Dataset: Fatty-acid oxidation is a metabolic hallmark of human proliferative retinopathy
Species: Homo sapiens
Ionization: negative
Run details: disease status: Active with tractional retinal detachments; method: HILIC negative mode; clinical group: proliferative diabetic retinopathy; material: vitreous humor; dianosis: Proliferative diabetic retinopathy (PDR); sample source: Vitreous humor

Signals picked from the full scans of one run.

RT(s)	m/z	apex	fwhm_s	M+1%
21	99.020	4.4e5	2	-
21	110.993	2.1e5	1	-
21	141.001	2.1e5	2	-
21	134.973	1.8e5	9	-
21	274.060	3.7e5	9	-
21	75.009	1.7e5	6	-
22	89.024	8.6e5	2	-
22	175.035	1.6e5	2	-
22	105.989	1.4e6	4	-
22	100.934	7.6e5	3	-
22	190.992	1.6e5	13	-
23	176.984	6.8e5	47	-
23	148.989	3.0e5	41	-
23	96.009	1.8e5	9	-
23	119.017	8.7e5	4	6
23	163.113	2.2e5	51	-
23	110.993	3.6e5	7	-
24	100.934	8.1e5	2	-
24	89.024	1.3e6	3	-
24	194.940	2.0e5	12	-
25	182.979	2.6e5	45	-
25	175.036	2.3e5	6	-
25	212.058	2.2e5	11	-
25	142.020	5.3e5	6	-
25	115.921	1.6e5	11	-
26	156.013	1.9e6	27	-
26	157.123	4.4e5	17	-
26	89.024	1.3e6	1	-
26	177.040	1.3e6	7	-
26	100.934	9.9e5	3	-
26	130.944	4.7e5	20	-
26	175.051	2.1e5	4	-
26	130.087	1.6e5	9	-
26	187.977	1.6e5	39	-
27	215.005	2.5e5	38	-
27	99.006	3.9e5	24	-
27	175.051	2.3e5	4	-
28	175.036	2.4e5	6	-
28	175.037	2.1e5	3	-
29	110.993	2.9e5	1	-
29	141.001	1.7e5	4	-
30	175.053	2.3e5	2	-
30	188.977	2.1e5	43	-
30	110.993	3.5e5	2	-
31	175.050	2.3e5	9	-
31	233.924	1.6e5	36	-
32	175.035	2.5e5	1	-
32	89.024	1.5e6	4	-
32	177.040	1.2e6	11	-
32	212.058	1.7e5	6	-
32	95.980	2.2e5	33	-
33	254.961	2.9e5	42	-
34	100.934	9.0e5	3	-
34	89.024	1.4e6	4	-
35	155.947	4.2e5	45	-
35	175.035	2.5e5	6	-
36	89.024	1.1e6	1	-
36	141.001	1.6e5	6	-
36	208.935	2.4e5	36	-
37	110.993	2.7e5	4	-
38	267.036	7.4e5	51	-
38	177.040	1.2e6	4	-
38	110.993	2.7e5	2	-
38	175.036	2.2e5	9	-
39	89.024	1.4e6	2	-
39	175.051	2.3e5	11	-
39	100.934	9.5e5	4	-
39	212.062	3.6e5	29	-
40	90.986	1.7e6	2	-
40	89.024	1.4e6	1	-
40	90.986	1.8e6	2	-
40	110.993	3.4e5	2	-
41	100.934	1.0e6	3	-
41	175.050	2.4e5	9	-
42	90.986	1.8e6	2	-
42	89.024	1.5e6	3	-
42	175.035	2.9e5	7	-
42	156.944	2.8e5	42	-
42	260.956	2.5e5	42	-
42	246.995	2.0e5	37	-
42	212.058	1.6e5	6	-
42	330.998	2.2e5	36	10
42	174.955	6.8e5	52	-
43	246.940	7.1e5	42	-
43	110.993	3.4e5	9	-
43	141.001	1.6e5	3	-
43	285.047	1.8e6	51	-
43	253.021	1.1e6	51	-
43	201.989	3.8e5	48	-
43	202.986	2.8e5	43	-
43	187.973	1.3e6	48	-
43	188.971	8.8e5	48	-
43	299.063	6.9e5	45	-
43	113.022	6.5e5	7	-
43	127.001	4.3e5	33	-
43	196.994	2.5e5	38	-
43	170.960	1.7e5	41	-
44	232.979	2.9e5	40	-
44	130.944	4.1e5	8	-
45	99.006	3.8e5	9	-
45	89.024	1.3e6	1	-
45	212.059	2.0e5	7	-
45	141.001	1.5e5	2	-
46	119.017	9.6e5	13	-
46	90.986	2.0e6	6	-
46	177.040	1.2e6	4	-
46	198.966	2.6e5	42	-
47	257.070	1.6e5	25	-
47	89.024	1.4e6	5	-
47	345.014	2.9e5	37	-
48	175.037	2.4e5	2	-
48	211.010	2.0e5	37	-
48	141.001	1.6e5	3	-
49	175.051	2.3e5	11	-
49	130.944	3.6e5	3	-
49	100.934	9.3e5	4	-
50	173.958	9.7e5	51	-
50	232.925	9.8e5	40	-
50	113.022	5.8e5	5	-
50	169.963	2.8e5	48	17
50	100.934	9.7e5	4	-
52	175.051	2.6e5	9	-
53	312.987	1.9e5	35	-
53	141.001	2.0e5	5	-
54	90.986	1.9e6	3	-
54	110.993	3.3e5	7	-
55	89.024	1.5e6	6	-
55	175.035	2.7e5	12	-
55	100.934	1.1e6	2	-
55	174.962	1.7e5	31	-
56	175.037	2.6e5	2	-
56	141.001	1.6e5	1	-
56	100.934	1.4e6	1	-
56	127.001	3.7e5	4	-
56	694.278	3.3e5	2	28
56	261.057	2.4e5	43	-
56	698.291	1.8e5	2	-
57	177.040	1.4e6	8	-
57	89.024	1.3e6	3	-
57	447.135	4.9e5	3	27
57	249.038	2.9e5	49	-
57	695.316	1.4e6	3	37
57	212.092	2.2e5	11	-
57	286.105	1.6e5	6	-
57	711.311	1.6e5	2	35
57	119.017	1.0e6	7	3
57	257.046	4.0e5	64	-
57	281.249	3.0e5	6	-
57	141.001	1.7e5	3	-
58	100.934	1.3e6	9	-
58	175.037	2.5e5	3	-
58	176.976	2.0e5	41	-
58	212.059	2.2e5	12	-
58	127.001	4.2e5	13	-
58	247.062	2.2e5	47	-
59	165.041	5.4e5	6	-
59	561.314	1.7e5	2	-
59	214.082	5.2e5	53	-
59	242.176	1.3e6	4	14
59	215.074	6.8e5	53	-
59	190.999	1.8e5	42	-
59	157.123	1.7e6	5	9
59	367.213	3.5e5	2	-
59	313.079	2.9e5	6	-
59	381.313	1.6e5	2	-
60	186.114	8.9e5	4	11
60	227.202	2.0e5	10	-
60	85.027	1.8e5	43	-
60	355.228	2.4e5	8	32
60	325.250	1.9e5	3	-
60	239.060	7.2e5	7	-
60	417.323	4.3e5	3	22
60	223.028	3.8e5	12	-
60	284.268	2.2e5	9	-
60	429.235	1.9e5	2	-
60	255.233	1.2e6	23	-
60	389.291	1.8e5	3	-
61	205.160	3.9e5	14	-
61	369.213	1.6e5	2	-
61	141.001	1.8e5	5	-
61	283.264	8.7e5	18	-
61	175.035	3.0e5	6	-
61	365.110	2.6e5	32	-
61	256.236	2.4e5	15	-
61	233.046	2.3e5	26	-
62	90.986	1.9e6	4	-
62	221.085	2.1e5	13	-
63	228.172	2.4e5	2	-
63	220.065	1.9e5	4	-
63	383.120	1.9e5	23	-
63	286.046	1.7e5	19	-
63	291.102	1.6e5	7	-
63	285.101	1.6e6	53	-
63	473.218	9.3e5	9	-
63	208.069	9.0e5	57	24
63	271.085	8.0e5	53	10
63	299.117	5.4e5	34	-
63	97.066	3.4e5	10	-
63	205.054	3.4e5	23	-
63	139.077	2.7e5	11	-
